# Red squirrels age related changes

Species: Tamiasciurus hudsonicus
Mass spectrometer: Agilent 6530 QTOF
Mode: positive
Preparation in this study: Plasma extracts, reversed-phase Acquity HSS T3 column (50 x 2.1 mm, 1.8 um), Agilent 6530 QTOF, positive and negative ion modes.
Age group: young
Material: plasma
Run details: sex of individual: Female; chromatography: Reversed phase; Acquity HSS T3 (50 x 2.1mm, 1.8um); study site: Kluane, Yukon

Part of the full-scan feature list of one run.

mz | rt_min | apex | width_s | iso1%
558.379 | 23.95 | 1.4e4 | 4 | 61
285.182 | 23.96 | 3.8e4 | 4 | 36
604.499 | 23.96 | 2.8e4 | 5 | 42
730.540 | 23.96 | 1.9e4 | 4 | 46
633.336 | 23.96 | 1.3e4 | 4 | 40
576.467 | 23.97 | 3.7e4 | 6 | 37
145.955 | 24.01 | 2.7e4 | 88 | -
168.983 | 24.02 | 5.3e4 | 83 | -
125.986 | 24.03 | 1.1e5 | 87 | -
84.960 | 24.03 | 4.0e4 | 88 | -
186.981 | 24.03 | 2.5e4 | 88 | -
879.742 | 24.04 | 3.6e4 | 6 | 55
672.578 | 24.04 | 2.7e4 | 6 | 27
802.595 | 24.04 | 2.3e4 | 7 | 53
877.727 | 24.05 | 1.3e4 | 13 | -
901.728 | 24.06 | 2.2e4 | 13 | 55
756.555 | 24.08 | 2.4e4 | 6 | 48
824.580 | 24.08 | 2.3e4 | 5 | 50
778.538 | 24.08 | 2.2e4 | 5 | 51
703.578 | 24.10 | 2.7e5 | 4 | 42
725.560 | 24.10 | 1.8e5 | 3 | 43
371.266 | 24.10 | 4.6e4 | 4 | 44
806.566 | 24.18 | 4.2e4 | 6 | 49
828.556 | 24.18 | 2.4e4 | 4 | 49
744.556 | 24.19 | 4.0e4 | 4 | 45
766.538 | 24.20 | 2.7e4 | 4 | 48
782.572 | 24.22 | 2.8e5 | 4 | 49
804.554 | 24.22 | 2.1e5 | 4 | 48
410.762 | 24.22 | 3.4e4 | 5 | 53
778.538 | 24.22 | 1.7e4 | 5 | 52
615.263 | 24.22 | 1.3e4 | 5 | 43
729.590 | 24.24 | 1.7e4 | 5 | 48
671.575 | 24.30 | 5.8e4 | 10 | -
732.555 | 24.30 | 2.9e4 | 5 | 51
127.957 | 24.30 | 1.4e4 | 72 | -
705.593 | 24.32 | 2.6e4 | 4 | 48
806.567 | 24.35 | 3.6e4 | 7 | 48
828.556 | 24.35 | 1.8e4 | 4 | 51
905.758 | 24.36 | 2.7e4 | 10 | 63
899.712 | 24.37 | 4.6e4 | 10 | 66
695.576 | 24.37 | 2.8e4 | 9 | 54
717.592 | 24.37 | 1.8e4 | 4 | 42
369.353 | 24.37 | 1.7e4 | 12 | 32
585.363 | 24.39 | 1.6e4 | 3 | 36
804.554 | 24.41 | 2.5e5 | 4 | 48
862.510 | 24.41 | 1.3e4 | 3 | 51
782.571 | 24.42 | 3.8e5 | 4 | 48
410.763 | 24.42 | 4.5e4 | 4 | 51
591.263 | 24.42 | 1.7e4 | 11 | -
789.542 | 24.43 | 1.5e4 | 3 | 90
792.549 | 24.43 | 1.3e4 | 3 | 93
478.330 | 24.45 | 2.7e4 | 8 | -
758.572 | 24.47 | 1.5e6 | 5 | 48
786.531 | 24.47 | 2.0e4 | 5 | 91
777.542 | 24.47 | 4.5e4 | 5 | 92
780.554 | 24.48 | 4.7e5 | 7 | 44
337.168 | 24.48 | 1.5e4 | 6 | 23
398.762 | 24.49 | 9.3e4 | 7 | 47
781.050 | 24.49 | 2.4e4 | 6 | -
671.575 | 24.54 | 1.3e4 | 4 | 52
830.568 | 24.55 | 8.6e4 | 4 | 51
808.584 | 24.56 | 1.4e5 | 6 | 47
423.770 | 24.56 | 1.5e4 | 4 | 56
768.556 | 24.57 | 1.4e4 | 4 | 47
746.570 | 24.57 | 2.3e4 | 4 | 43
784.587 | 24.61 | 8.9e5 | 5 | 50
806.570 | 24.61 | 3.8e5 | 7 | 49
411.770 | 24.61 | 7.7e4 | 6 | 49
803.557 | 24.61 | 2.9e4 | 4 | 93
504.346 | 24.61 | 2.1e4 | 6 | 31
807.064 | 24.62 | 2.6e4 | 5 | -
617.279 | 24.64 | 1.6e4 | 9 | 38
731.609 | 24.67 | 4.8e4 | 5 | 45
753.590 | 24.67 | 2.9e4 | 5 | 50
830.570 | 24.71 | 3.1e4 | 5 | 54
695.577 | 24.72 | 1.7e5 | 4 | 53
671.577 | 24.72 | 1.7e5 | 4 | 46
369.353 | 24.72 | 1.2e5 | 6 | 30
905.759 | 24.72 | 6.5e4 | 5 | 62
899.713 | 24.72 | 6.3e4 | 5 | 61
818.569 | 24.73 | 4.5e4 | 4 | 47
879.743 | 24.73 | 2.1e4 | 5 | 57
669.560 | 24.73 | 1.8e4 | 4 | 52
897.700 | 24.73 | 1.6e4 | 6 | 64
929.759 | 24.73 | 1.4e4 | 5 | 58
931.771 | 24.73 | 1.4e4 | 5 | 58
756.554 | 24.74 | 7.6e4 | 4 | 45
796.586 | 24.74 | 4.8e4 | 5 | 52
734.571 | 24.75 | 7.2e4 | 5 | 42
832.584 | 24.77 | 2.0e4 | 9 | 53
772.588 | 24.79 | 1.4e5 | 5 | 47
794.570 | 24.79 | 1.1e5 | 5 | 48
463.378 | 24.81 | 1.2e5 | 4 | 29
903.758 | 24.81 | 1.4e4 | 4 | 57
441.394 | 24.81 | 1.3e4 | 5 | 31
810.601 | 24.82 | 2.9e4 | 9 | 53
449.361 | 24.84 | 2.1e4 | 3 | 34
768.589 | 24.84 | 1.6e4 | 4 | 51
744.592 | 24.89 | 1.4e4 | 5 | 46
788.545 | 24.90 | 1.4e4 | 5 | 94
